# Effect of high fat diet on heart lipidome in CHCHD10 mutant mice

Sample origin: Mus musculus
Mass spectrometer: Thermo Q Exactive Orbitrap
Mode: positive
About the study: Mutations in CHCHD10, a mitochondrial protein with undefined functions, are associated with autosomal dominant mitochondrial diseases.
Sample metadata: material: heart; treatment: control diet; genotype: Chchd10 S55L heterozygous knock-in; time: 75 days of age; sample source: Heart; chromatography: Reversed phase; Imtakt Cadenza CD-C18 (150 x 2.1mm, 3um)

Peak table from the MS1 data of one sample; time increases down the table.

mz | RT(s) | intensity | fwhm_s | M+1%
328.915 | 5 | 5.5e5 | 9 | -
788.616 | 5 | 3.1e5 | 6 | -
836.544 | 9 | 3.5e5 | 8 | 54
786.601 | 9 | 3.1e5 | 8 | -
630.071 | 107 | 3.2e5 | 7 | 18
608.088 | 109 | 6.2e5 | 7 | 21
588.110 | 110 | 2.5e6 | 7 | 22
786.163 | 110 | 1.1e6 | 7 | 32
276.191 | 110 | 9.1e5 | 4 | -
487.116 | 110 | 7.8e5 | 6 | 20
807.435 | 110 | 3.1e5 | 6 | 61
689.210 | 110 | 2.7e5 | 5 | -
562.094 | 110 | 2.2e5 | 6 | -
348.070 | 111 | 3.4e6 | 5 | 10
349.054 | 111 | 2.7e6 | 7 | 13
399.144 | 111 | 2.0e6 | 5 | -
305.047 | 111 | 1.4e6 | 5 | 3
343.234 | 111 | 1.2e6 | 5 | 18
301.152 | 111 | 1.1e6 | 5 | -
369.249 | 111 | 7.7e5 | 8 | 19
364.065 | 111 | 3.6e5 | 6 | -
338.030 | 111 | 3.5e5 | 6 | -
335.073 | 111 | 2.8e5 | 5 | -
340.223 | 111 | 2.6e5 | 6 | -
385.255 | 111 | 2.0e5 | 4 | -
308.091 | 112 | 1.1e6 | 19 | -
369.213 | 112 | 6.4e5 | 6 | -
284.137 | 113 | 1.1e6 | 6 | -
268.163 | 113 | 4.4e5 | 8 | -
409.271 | 113 | 3.9e5 | 15 | -
282.119 | 113 | 3.2e5 | 5 | -
543.131 | 113 | 2.0e5 | 7 | -
280.092 | 115 | 3.8e6 | 7 | 9
265.111 | 115 | 1.8e6 | 8 | 13
408.992 | 115 | 4.1e5 | 9 | -
364.053 | 115 | 4.0e5 | 5 | -
370.052 | 115 | 3.2e5 | 8 | -
395.168 | 115 | 2.6e5 | 5 | -
464.117 | 115 | 2.6e5 | 5 | -
332.163 | 115 | 2.1e5 | 8 | -
449.117 | 116 | 1.7e6 | 5 | -
443.062 | 116 | 7.8e5 | 5 | -
371.036 | 116 | 7.8e5 | 13 | 11
265.212 | 116 | 6.5e5 | 5 | -
307.110 | 116 | 5.9e5 | 4 | -
274.873 | 116 | 5.8e5 | 6 | -
307.222 | 116 | 5.3e5 | 6 | -
264.844 | 116 | 4.3e5 | 5 | -
323.217 | 116 | 4.0e5 | 6 | -
286.105 | 116 | 3.9e5 | 6 | -
345.066 | 116 | 3.9e5 | 4 | -
365.105 | 116 | 3.5e5 | 6 | -
258.899 | 116 | 3.2e5 | 6 | -
315.163 | 116 | 3.2e5 | 5 | -
411.161 | 116 | 3.0e5 | 5 | -
361.039 | 116 | 2.7e5 | 4 | -
626.063 | 116 | 2.5e5 | 18 | -
266.842 | 116 | 2.5e5 | 5 | -
321.934 | 116 | 2.4e5 | 4 | -
431.140 | 116 | 2.3e5 | 8 | -
300.120 | 116 | 2.2e5 | 8 | -
328.223 | 116 | 2.1e5 | 6 | -
285.128 | 117 | 2.1e6 | 7 | 9
332.254 | 117 | 1.6e6 | 6 | 17
262.128 | 117 | 1.2e6 | 15 | 21
387.010 | 117 | 1.2e6 | 12 | 12
448.098 | 117 | 9.5e5 | 6 | -
339.011 | 117 | 7.5e5 | 6 | -
416.197 | 117 | 7.0e5 | 7 | -
323.084 | 117 | 7.0e5 | 5 | -
370.968 | 117 | 6.0e5 | 6 | -
285.894 | 117 | 5.9e5 | 7 | -
392.949 | 117 | 5.8e5 | 6 | -
337.908 | 117 | 5.5e5 | 6 | -
408.924 | 117 | 5.2e5 | 6 | -
365.228 | 117 | 5.1e5 | 7 | -
354.994 | 117 | 5.0e5 | 6 | -
454.153 | 117 | 4.5e5 | 5 | -
469.096 | 117 | 4.4e5 | 9 | -
353.882 | 117 | 4.4e5 | 6 | -
386.026 | 117 | 4.2e5 | 8 | -
354.010 | 117 | 4.2e5 | 6 | -
259.892 | 117 | 4.2e5 | 5 | -
275.866 | 117 | 4.1e5 | 5 | -
327.879 | 117 | 3.8e5 | 6 | -
424.965 | 117 | 3.5e5 | 6 | -
385.958 | 117 | 3.4e5 | 6 | -
292.197 | 117 | 3.3e5 | 8 | -
381.078 | 117 | 3.3e5 | 6 | -
408.885 | 117 | 3.2e5 | 5 | -
555.921 | 117 | 3.0e5 | 3 | -
390.259 | 117 | 2.9e5 | 6 | -
376.976 | 117 | 2.9e5 | 5 | -
571.856 | 117 | 2.9e5 | 5 | -
251.136 | 117 | 2.7e5 | 7 | -
343.853 | 117 | 2.7e5 | 5 | -
356.982 | 117 | 2.7e5 | 5 | -
261.928 | 117 | 2.4e5 | 6 | -
292.025 | 117 | 2.3e5 | 7 | -
587.830 | 117 | 2.3e5 | 5 | -
290.847 | 117 | 2.3e5 | 5 | -
277.863 | 117 | 2.1e5 | 5 | -
386.942 | 117 | 2.1e5 | 6 | -
534.006 | 117 | 2.1e5 | 8 | -
333.975 | 117 | 2.1e5 | 8 | -
318.002 | 117 | 2.1e5 | 5 | -
348.930 | 118 | 4.5e6 | 6 | 6
262.164 | 118 | 3.4e6 | 10 | 15
364.904 | 118 | 3.4e6 | 6 | -
332.956 | 118 | 2.2e6 | 6 | -
511.900 | 118 | 2.0e6 | 6 | -
495.926 | 118 | 1.6e6 | 6 | -
317.029 | 118 | 1.4e6 | 7 | -
473.945 | 118 | 1.2e6 | 6 | -
354.984 | 118 | 9.7e5 | 6 | -
333.003 | 118 | 9.5e5 | 6 | -
366.901 | 118 | 8.9e5 | 6 | -
527.874 | 118 | 7.9e5 | 6 | -
369.984 | 118 | 7.8e5 | 6 | -
457.970 | 118 | 7.7e5 | 6 | -
321.201 | 118 | 7.3e5 | 7 | -
479.953 | 118 | 6.9e5 | 5 | -
310.974 | 118 | 6.8e5 | 7 | -
442.043 | 118 | 6.7e5 | 6 | -
422.862 | 118 | 6.6e5 | 6 | -
432.171 | 118 | 6.5e5 | 7 | -
420.014 | 118 | 6.4e5 | 6 | -
279.191 | 118 | 6.0e5 | 7 | -
464.025 | 118 | 6.0e5 | 6 | -
497.923 | 118 | 5.7e5 | 5 | -
513.898 | 118 | 5.6e5 | 6 | -
674.870 | 118 | 5.6e5 | 5 | -
301.055 | 118 | 5.5e5 | 7 | -
269.921 | 118 | 5.5e5 | 6 | -
658.897 | 118 | 5.5e5 | 6 | -
406.888 | 118 | 5.5e5 | 6 | -
424.859 | 118 | 5.1e5 | 5 | -
479.999 | 118 | 5.1e5 | 6 | -
620.941 | 118 | 4.9e5 | 3 | -
370.958 | 118 | 4.9e5 | 6 | -
316.982 | 118 | 4.7e5 | 5 | -
432.124 | 118 | 4.3e5 | 6 | -
326.948 | 118 | 4.2e5 | 5 | -
346.046 | 118 | 4.2e5 | 9 | -
569.859 | 118 | 4.0e5 | 6 | -
437.984 | 118 | 4.0e5 | 5 | -
404.087 | 118 | 4.0e5 | 5 | -
330.072 | 118 | 3.8e5 | 8 | -
301.102 | 118 | 3.7e5 | 7 | -
295.000 | 118 | 3.7e5 | 6 | -
529.872 | 118 | 3.7e5 | 3 | -
475.941 | 118 | 3.5e5 | 5 | -
271.137 | 118 | 3.5e5 | 5 | -
438.836 | 118 | 3.3e5 | 5 | -
432.891 | 118 | 3.3e5 | 5 | -
676.867 | 118 | 3.3e5 | 5 | -
660.894 | 118 | 3.3e5 | 3 | -
642.923 | 118 | 3.2e5 | 5 | -
532.955 | 118 | 3.2e5 | 5 | -
254.069 | 118 | 3.2e5 | 9 | -
416.917 | 118 | 2.9e5 | 5 | -
334.953 | 118 | 2.9e5 | 5 | -
296.020 | 118 | 2.8e5 | 7 | -
401.114 | 118 | 2.8e5 | 9 | -
258.064 | 118 | 2.7e5 | 7 | -
432.269 | 118 | 2.7e5 | 8 | -
585.833 | 118 | 2.7e5 | 5 | -
321.892 | 118 | 2.6e5 | 6 | -
652.888 | 118 | 2.5e5 | 6 | -
516.981 | 118 | 2.4e5 | 5 | -
407.238 | 118 | 2.0e5 | 7 | -
435.988 | 119 | 1.9e6 | 6 | -
344.999 | 119 | 1.9e6 | 7 | 12
329.025 | 119 | 1.5e6 | 7 | 15
422.139 | 119 | 1.4e6 | 7 | 21
539.021 | 119 | 1.4e6 | 6 | -
322.054 | 119 | 1.3e6 | 7 | 16
414.006 | 119 | 1.2e6 | 6 | -
398.032 | 119 | 1.2e6 | 7 | -
451.962 | 119 | 1.1e6 | 6 | -
251.036 | 119 | 9.9e5 | 7 | -
454.040 | 119 | 9.3e5 | 6 | -
438.113 | 119 | 8.3e5 | 8 | -
523.048 | 119 | 7.2e5 | 6 | -
489.918 | 119 | 5.7e5 | 5 | -
636.914 | 119 | 5.6e5 | 6 | -
458.017 | 119 | 5.5e5 | 7 | -
389.179 | 119 | 4.9e5 | 8 | -
470.014 | 119 | 4.9e5 | 7 | -
313.051 | 119 | 4.6e5 | 6 | -
561.003 | 119 | 4.5e5 | 6 | -
438.066 | 119 | 4.5e5 | 5 | 25
453.959 | 119 | 4.3e5 | 5 | -
576.976 | 119 | 4.3e5 | 5 | -
652.410 | 119 | 4.2e5 | 8 | 38
420.061 | 119 | 3.8e5 | 6 | -
598.959 | 119 | 3.7e5 | 5 | -
266.074 | 119 | 3.7e5 | 6 | -
310.176 | 119 | 3.6e5 | 13 | -
673.340 | 119 | 3.6e5 | 8 | 65
